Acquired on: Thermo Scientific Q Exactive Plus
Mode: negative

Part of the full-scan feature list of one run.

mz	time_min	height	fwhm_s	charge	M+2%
389.1247	9.02	1.3e5	3	1	-
313.1089	9.02	1.0e5	4	1	-
89.0245	9.03	1.1e6	8	-	-
380.1468	9.04	3.0e5	4	1	-
501.2172	9.04	1.2e5	3	1	-
487.1829	9.04	2.0e5	3	1	-
377.0705	9.06	1.4e5	3	1	-
563.2352	9.06	8.4e5	3	1	7
447.2063	9.06	4.0e5	3	1	-
464.1866	9.06	2.0e5	3	1	-
1177.6683	9.06	1.3e5	6	1	23
1131.6621	9.09	1.8e5	3	1	20
927.5561	9.09	9.6e4	3	1	12
701.3695	9.10	2.5e5	4	1	10
255.1144	9.10	1.1e5	4	1	-
302.6174	9.11	2.4e5	4	2	-
526.2850	9.11	6.2e5	5	1	4
577.2144	9.12	1.0e5	7	1	-
146.9661	9.13	6.5e5	6	-	-
322.6148	9.13	3.3e5	3	2	-
303.0879	9.13	9.6e4	3	1	-
487.2377	9.14	7.5e5	3	1	4
171.1030	9.14	1.1e5	14	-	-
89.0245	9.15	1.2e6	7	-	-
475.2683	9.16	2.4e5	4	1	-
470.2763	9.16	1.9e5	4	1	-
377.0706	9.16	1.5e5	4	-	-
429.1957	9.17	5.9e5	4	1	4
267.1242	9.17	3.6e5	4	1	-
189.8584	9.17	2.3e5	87	-	-
416.1984	9.17	1.7e5	3	1	-
162.8393	9.17	1.3e5	42	-	-
443.1749	9.17	1.0e5	4	1	-
1175.6883	9.18	1.4e5	3	1	24
139.1130	9.18	1.2e5	4	-	-
146.9661	9.19	7.8e5	8	-	-
514.2848	9.19	4.7e5	3	1	-
561.2555	9.19	3.4e5	3	1	7
464.1863	9.19	2.4e5	3	1	-
398.1646	9.19	1.5e5	4	1	-
